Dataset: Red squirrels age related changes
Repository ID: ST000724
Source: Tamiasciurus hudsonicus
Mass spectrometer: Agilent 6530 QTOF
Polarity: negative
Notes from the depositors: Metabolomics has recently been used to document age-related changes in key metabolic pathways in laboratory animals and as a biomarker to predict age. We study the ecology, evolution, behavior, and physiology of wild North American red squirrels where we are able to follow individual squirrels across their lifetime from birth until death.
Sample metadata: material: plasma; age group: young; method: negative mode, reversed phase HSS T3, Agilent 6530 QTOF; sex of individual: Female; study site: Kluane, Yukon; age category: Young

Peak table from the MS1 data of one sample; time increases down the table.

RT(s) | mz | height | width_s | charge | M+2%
83 | 136.990 | 4.7e3 | 4 | - | -
83 | 190.059 | 1.9e3 | 3 | - | -
83 | 405.114 | 5.7e3 | 4 | 1 | -
83 | 511.142 | 4.4e3 | 6 | 1 | -
84 | 633.125 | 5.1e3 | 4 | 1 | 21
84 | 260.023 | 5.0e3 | 5 | - | -
84 | 333.091 | 4.0e3 | 4 | - | -
84 | 655.106 | 2.5e3 | 6 | 1 | 21
84 | 677.086 | 1.8e3 | 10 | 1 | -
84 | 219.005 | 1.7e3 | 4 | - | -
84 | 99.044 | 1.6e3 | 4 | - | -
84 | 147.063 | 6.9e3 | 10 | - | -
84 | 374.151 | 2.0e3 | 4 | - | -
85 | 187.024 | 6.9e3 | 8 | - | -
86 | 222.989 | 3.9e3 | 18 | - | -
86 | 204.086 | 2.8e3 | 8 | - | -
86 | 282.077 | 2.3e3 | 3 | - | -
86 | 239.016 | 1.9e3 | 7 | - | -
86 | 216.909 | 1.8e3 | 13 | - | -
86 | 157.013 | 2.5e3 | 12 | - | -
86 | 382.992 | 2.3e3 | 22 | - | -
86 | 201.044 | 2.0e3 | 12 | - | -
87 | 133.050 | 7.3e3 | 6 | - | -
87 | 154.918 | 3.1e3 | 37 | - | -
87 | 291.081 | 2.2e3 | 12 | - | -
87 | 326.035 | 2.2e3 | 17 | - | -
88 | 273.070 | 2.5e3 | 6 | - | -
88 | 203.059 | 1.8e3 | 6 | - | -
88 | 202.072 | 5.8e3 | 6 | - | -
88 | 227.073 | 2.5e3 | 7 | - | -
90 | 142.051 | 9.1e3 | 7 | - | -
90 | 113.021 | 2.6e3 | 9 | - | -
90 | 246.042 | 1.8e3 | 6 | - | -
90 | 167.035 | 2.7e3 | 4 | - | -
90 | 184.063 | 2.6e3 | 5 | - | -
90 | 257.074 | 2.0e3 | 3 | - | -
90 | 475.167 | 1.8e3 | 4 | - | -
90 | 245.055 | 1.7e3 | 11 | - | -
90 | 228.054 | 1.6e3 | 5 | - | -
91 | 334.095 | 4.7e3 | 5 | - | -
91 | 175.060 | 3.3e3 | 13 | - | -
91 | 223.024 | 2.7e3 | 12 | - | -
91 | 172.059 | 2.0e3 | 4 | - | -
91 | 205.068 | 2.0e3 | 5 | - | -
91 | 160.841 | 1.2e4 | 23 | - | -
91 | 145.058 | 7.0e3 | 4 | - | -
91 | 188.049 | 5.9e3 | 12 | - | -
91 | 310.149 | 4.5e3 | 5 | - | -
91 | 244.044 | 4.1e3 | 6 | - | -
91 | 173.040 | 2.2e3 | 3 | - | -
91 | 226.073 | 2.1e3 | 10 | - | -
91 | 210.052 | 1.9e3 | 9 | - | -
91 | 201.083 | 1.8e3 | 5 | - | -
92 | 982.989 | 6.1e3 | 2 | - | -
92 | 266.063 | 3.9e3 | 6 | - | -
92 | 239.024 | 3.0e3 | 4 | - | -
92 | 290.930 | 2.1e3 | 11 | - | -
92 | 324.102 | 1.9e3 | 14 | - | -
92 | 256.115 | 7.1e3 | 11 | - | -
92 | 389.186 | 3.2e3 | 9 | 1 | -
92 | 235.033 | 1.7e3 | 8 | - | -
92 | 318.072 | 1.6e3 | 8 | - | -
93 | 160.998 | 8.4e3 | 16 | - | -
93 | 371.120 | 5.6e3 | 8 | - | -
93 | 385.100 | 3.7e3 | 5 | - | -
93 | 323.098 | 2.3e3 | 9 | - | -
93 | 139.017 | 1.9e3 | 4 | - | -
93 | 73.030 | 1.0e4 | 5 | 1 | -
93 | 393.102 | 8.5e3 | 15 | 1 | -
93 | 283.102 | 6.5e3 | 12 | - | -
93 | 162.996 | 3.1e3 | 16 | - | -
93 | 163.059 | 2.5e3 | 3 | - | -
93 | 292.927 | 2.2e3 | 14 | - | -
94 | 359.099 | 4.1e3 | 5 | - | -
94 | 175.063 | 2.7e3 | 8 | - | -
94 | 115.039 | 1.6e3 | 9 | - | -
95 | 174.077 | 7.1e3 | 8 | - | -
95 | 143.035 | 3.1e3 | 6 | - | -
95 | 162.839 | 1.2e4 | 24 | - | -
95 | 333.048 | 4.0e3 | 5 | - | -
95 | 190.047 | 1.7e3 | 6 | - | -
96 | 172.061 | 5.1e3 | 5 | - | -
96 | 173.044 | 3.2e3 | 8 | - | -
96 | 232.083 | 2.2e3 | 9 | - | -
96 | 164.836 | 3.9e3 | 23 | - | -
96 | 255.960 | 3.3e3 | 11 | - | -
96 | 361.107 | 1.8e3 | 10 | - | -
96 | 265.988 | 1.7e3 | 12 | - | -
97 | 144.066 | 3.0e3 | 5 | - | -
97 | 250.039 | 2.2e3 | 8 | - | -
97 | 547.329 | 2.0e3 | 9 | 1 | -
97 | 177.038 | 1.9e3 | 7 | - | -
97 | 351.149 | 1.7e3 | 9 | - | -
97 | 283.160 | 5.0e3 | 11 | 1 | -
97 | 420.149 | 3.6e3 | 15 | 1 | -
97 | 165.037 | 3.4e3 | 17 | - | -
97 | 266.059 | 2.6e3 | 7 | - | -
97 | 462.239 | 2.6e3 | 5 | 1 | -
97 | 257.957 | 1.9e3 | 11 | - | -
97 | 377.149 | 1.6e3 | 5 | - | -
